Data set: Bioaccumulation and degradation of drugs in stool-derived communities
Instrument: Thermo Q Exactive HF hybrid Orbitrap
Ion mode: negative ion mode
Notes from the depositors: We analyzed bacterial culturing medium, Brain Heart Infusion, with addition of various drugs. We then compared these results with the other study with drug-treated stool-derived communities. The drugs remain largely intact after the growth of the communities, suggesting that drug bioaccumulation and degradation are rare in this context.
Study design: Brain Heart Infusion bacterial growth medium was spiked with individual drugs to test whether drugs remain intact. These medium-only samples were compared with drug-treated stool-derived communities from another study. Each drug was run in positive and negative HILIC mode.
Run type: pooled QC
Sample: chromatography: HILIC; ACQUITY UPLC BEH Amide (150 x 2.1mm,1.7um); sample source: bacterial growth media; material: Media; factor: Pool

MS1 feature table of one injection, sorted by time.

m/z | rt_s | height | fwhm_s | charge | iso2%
96.959 | 190 | 8.2e5 | 3 | - | -
146.938 | 190 | 7.9e5 | 4 | 1 | -
87.008 | 190 | 3.0e5 | 1 | - | -
61.987 | 190 | 3.6e5 | 5 | - | -
87.008 | 190 | 2.9e5 | 2 | - | -
116.071 | 191 | 8.8e5 | 10 | - | -
187.941 | 191 | 3.2e5 | 17 | - | -
232.931 | 191 | 1.8e5 | 16 | - | -
68.995 | 192 | 7.0e5 | 2 | - | -
116.928 | 193 | 9.8e5 | 3 | - | -
96.969 | 193 | 1.3e6 | 3 | - | -
190.969 | 194 | 3.7e5 | 7 | - | -
191.066 | 194 | 2.8e5 | 3 | - | -
111.008 | 194 | 6.5e5 | 2 | - | -
190.973 | 195 | 2.9e5 | 1 | - | -
191.069 | 195 | 2.8e5 | 1 | - | -
235.926 | 196 | 1.3e5 | 28 | - | -
320.887 | 197 | 1.5e5 | 13 | - | -
116.928 | 197 | 1.1e6 | 4 | - | -
111.008 | 197 | 5.3e5 | 1 | - | -
191.068 | 197 | 2.6e5 | 2 | - | -
242.943 | 198 | 1.7e5 | 22 | - | -
111.008 | 198 | 5.2e5 | 2 | - | -
190.971 | 198 | 2.4e5 | 6 | - | -
116.034 | 198 | 2.1e5 | 4 | - | -
96.969 | 199 | 1.1e6 | 2 | - | -
289.937 | 199 | 2.5e5 | 22 | - | -
116.928 | 200 | 1.1e6 | 2 | - | -
96.969 | 200 | 1.1e6 | 1 | - | -
111.008 | 200 | 4.1e5 | 6 | - | -
191.066 | 200 | 2.0e5 | 4 | - | -
274.972 | 200 | 1.2e5 | 15 | - | -
180.973 | 201 | 3.3e5 | 32 | - | -
124.040 | 202 | 2.5e5 | 20 | 1 | -
116.928 | 202 | 1.2e6 | 2 | - | -
191.069 | 203 | 1.8e5 | 2 | - | -
190.973 | 204 | 1.8e5 | 3 | - | -
61.987 | 204 | 7.3e5 | 12 | - | -
190.969 | 204 | 1.7e5 | 2 | - | -
191.067 | 205 | 1.9e5 | 5 | - | -
113.007 | 205 | 1.7e5 | 1 | - | -
190.970 | 206 | 1.7e5 | 2 | - | -
117.019 | 207 | 3.4e5 | 11 | - | -
111.008 | 208 | 3.1e5 | 3 | - | -
68.995 | 208 | 9.8e5 | 19 | - | -
89.024 | 208 | 4.7e5 | 13 | - | -
100.933 | 208 | 7.5e5 | 5 | - | -
89.024 | 209 | 3.9e5 | 2 | - | -
116.920 | 209 | 1.3e5 | 4 | - | -
115.920 | 210 | 1.1e6 | 5 | - | -
111.008 | 210 | 3.1e5 | 6 | - | -
144.923 | 210 | 6.5e5 | 6 | - | -
273.942 | 210 | 1.4e5 | 29 | - | -
310.979 | 211 | 1.2e5 | 33 | - | -
115.920 | 212 | 1.1e6 | 2 | - | -
96.969 | 212 | 9.4e5 | 2 | - | -
144.923 | 212 | 7.1e5 | 1 | - | -
100.933 | 212 | 1.3e6 | 4 | - | -
115.920 | 213 | 1.3e6 | 1 | - | -
118.050 | 213 | 4.2e5 | 1 | - | -
117.018 | 213 | 3.3e5 | 9 | 1 | -
196.894 | 213 | 3.1e5 | 40 | - | -
113.007 | 213 | 1.9e5 | 2 | - | -
312.927 | 213 | 1.3e5 | 36 | 1 | 17
191.069 | 213 | 1.2e5 | 6 | - | -
96.969 | 214 | 9.9e5 | 2 | - | -
111.008 | 215 | 2.1e5 | 4 | - | -
99.925 | 215 | 3.2e5 | 23 | - | -
118.923 | 216 | 2.4e5 | 20 | - | -
144.923 | 217 | 9.7e5 | 7 | - | -
118.050 | 217 | 4.1e5 | 7 | - | -
61.987 | 217 | 7.7e5 | 2 | - | -
111.008 | 219 | 1.8e5 | 1 | - | -
61.987 | 220 | 8.6e5 | 6 | - | -
68.995 | 220 | 8.4e5 | 11 | - | -
164.956 | 220 | 2.6e5 | 38 | - | -
111.008 | 220 | 1.7e5 | 8 | - | -
140.985 | 220 | 1.3e5 | 6 | - | -
116.071 | 221 | 9.3e5 | 23 | - | -
129.975 | 221 | 1.8e5 | 21 | - | -
144.923 | 221 | 9.6e5 | 2 | - | -
197.963 | 221 | 5.9e5 | 24 | - | -
248.960 | 222 | 2.2e5 | 23 | - | -
96.969 | 223 | 8.3e5 | 1 | - | -
146.965 | 224 | 7.2e5 | 24 | - | -
100.933 | 225 | 1.3e6 | 2 | - | -
299.919 | 225 | 2.3e5 | 27 | - | -
96.969 | 226 | 7.6e5 | 3 | - | -
102.956 | 226 | 1.2e5 | 16 | - | -
100.933 | 227 | 1.4e6 | 2 | - | -
144.923 | 227 | 9.5e5 | 2 | - | -
114.933 | 227 | 1.9e5 | 21 | - | -
